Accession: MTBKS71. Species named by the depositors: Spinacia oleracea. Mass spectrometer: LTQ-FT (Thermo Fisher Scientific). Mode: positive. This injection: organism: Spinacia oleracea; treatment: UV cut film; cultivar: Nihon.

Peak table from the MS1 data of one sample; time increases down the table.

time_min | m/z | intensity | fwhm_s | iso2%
46.13 | 552.853 | 1.3e4 | 11 | -
46.13 | 460.715 | 8.9e3 | 20 | -
46.20 | 614.268 | 8.0e3 | 16 | -
46.23 | 253.535 | 1.0e4 | 11 | -
46.23 | 1105.706 | 9.3e3 | 16 | -
46.26 | 236.184 | 2.0e4 | 14 | -
46.26 | 1382.116 | 8.7e3 | 16 | -
46.26 | 437.254 | 8.2e3 | 11 | -
46.29 | 308.001 | 1.9e4 | 20 | -
46.29 | 691.107 | 1.2e4 | 13 | -
46.29 | 614.317 | 1.0e4 | 18 | -
46.29 | 789.825 | 9.6e3 | 14 | -
46.32 | 691.079 | 1.6e4 | 56 | -
46.32 | 552.865 | 1.2e4 | 32 | -
46.32 | 502.603 | 9.6e3 | 36 | -
46.32 | 1134.750 | 8.5e3 | 396 | -
46.32 | 381.036 | 8.2e3 | 58 | -
46.35 | 789.802 | 1.3e4 | 60 | -
46.35 | 552.874 | 8.9e3 | 22 | -
46.35 | 394.909 | 8.9e3 | 21 | -
46.35 | 921.428 | 8.4e3 | 13 | -
46.41 | 394.905 | 9.0e3 | 38 | -
46.41 | 394.898 | 8.0e3 | 9 | -
46.47 | 614.293 | 1.5e4 | 38 | -
46.47 | 789.789 | 1.2e4 | 12 | -
46.49 | 350.117 | 2.0e4 | 48 | -
46.49 | 460.721 | 1.0e4 | 36 | -
46.49 | 425.282 | 9.1e3 | 38 | -
46.52 | 552.888 | 1.1e4 | 20 | -
46.58 | 236.184 | 2.1e4 | 25 | -
46.58 | 789.815 | 1.2e4 | 16 | -
46.58 | 788.604 | 1.1e4 | 57 | -
46.58 | 460.728 | 8.6e3 | 20 | -
46.58 | 502.615 | 8.4e3 | 16 | -
46.61 | 691.091 | 1.5e4 | 16 | -
46.61 | 614.304 | 1.3e4 | 24 | -
46.61 | 552.876 | 1.1e4 | 15 | -
46.61 | 394.916 | 8.4e3 | 22 | -
46.64 | 614.317 | 1.3e4 | 20 | -
46.64 | 691.107 | 8.7e3 | 7 | -
46.74 | 253.535 | 9.1e3 | 25 | -
46.74 | 541.617 | 9.1e3 | 41 | -
46.77 | 541.283 | 2.7e4 | 23 | -
46.77 | 614.295 | 1.3e4 | 11 | -
46.77 | 552.868 | 1.2e4 | 23 | -
46.77 | 425.290 | 9.4e3 | 38 | -
46.79 | 614.325 | 1.2e4 | 22 | -
46.83 | 660.425 | 7.8e3 | 16 | -
46.95 | 691.043 | 1.3e4 | 7 | -
46.95 | 614.263 | 1.2e4 | 9 | -
46.95 | 789.759 | 1.1e4 | 5 | -
46.95 | 552.839 | 8.7e3 | 7 | -
46.98 | 691.030 | 8.6e3 | 12 | -
47.01 | 502.589 | 8.5e3 | 14 | -
47.01 | 253.535 | 8.5e3 | 11 | -
47.01 | 394.896 | 8.5e3 | 21 | -
47.01 | 425.269 | 8.5e3 | 16 | -
47.07 | 921.399 | 9.9e3 | 25 | -
47.07 | 1105.666 | 8.4e3 | 19 | -
47.07 | 394.890 | 8.3e3 | 19 | -
47.10 | 236.184 | 2.1e4 | 23 | -
47.10 | 691.056 | 1.6e4 | 19 | -
47.10 | 614.275 | 1.4e4 | 19 | -
47.10 | 552.849 | 1.2e4 | 23 | -
47.12 | 1133.747 | 2.2e4 | 504 | -
47.12 | 469.355 | 1.6e4 | 28 | -
47.12 | 789.773 | 1.4e4 | 12 | -
47.12 | 871.574 | 8.9e3 | 18 | -
47.15 | 308.001 | 2.5e4 | 43 | 99
47.15 | 786.575 | 9.8e3 | 468 | -
47.15 | 253.535 | 9.4e3 | 51 | -
47.15 | 378.030 | 8.7e3 | 10 | -
47.18 | 635.432 | 2.1e4 | 19 | -
47.18 | 617.422 | 1.4e4 | 25 | -
47.18 | 614.285 | 1.2e4 | 32 | -
47.18 | 788.605 | 1.0e4 | 52 | -
47.18 | 1382.093 | 9.4e3 | 17 | -
47.18 | 872.772 | 7.9e3 | 10 | -
47.21 | 614.308 | 1.4e4 | 11 | -
47.21 | 552.866 | 1.3e4 | 12 | -
47.21 | 552.878 | 1.0e4 | 12 | -
47.21 | 460.724 | 9.7e3 | 34 | -
47.21 | 381.036 | 9.5e3 | 37 | -
47.21 | 502.617 | 8.5e3 | 7 | -
47.24 | 350.117 | 1.7e4 | 36 | -
47.24 | 601.427 | 1.5e4 | 12 | -
47.24 | 583.416 | 1.4e4 | 12 | -
47.24 | 394.906 | 1.1e4 | 25 | -
47.24 | 794.608 | 1.1e4 | 101 | -
47.27 | 236.184 | 2.0e4 | 47 | -
47.33 | 691.054 | 9.1e3 | 9 | -
47.33 | 579.285 | 8.7e3 | 25 | -
47.39 | 1071.572 | 1.1e4 | 16 | -
47.42 | 541.282 | 2.2e4 | 58 | -
47.42 | 614.295 | 1.7e4 | 18 | -
47.42 | 691.079 | 1.7e4 | 15 | -
47.42 | 1072.574 | 1.3e4 | 18 | -
47.42 | 789.801 | 1.3e4 | 15 | -
47.42 | 1382.117 | 1.0e4 | 22 | -
47.42 | 921.432 | 9.7e3 | 13 | -
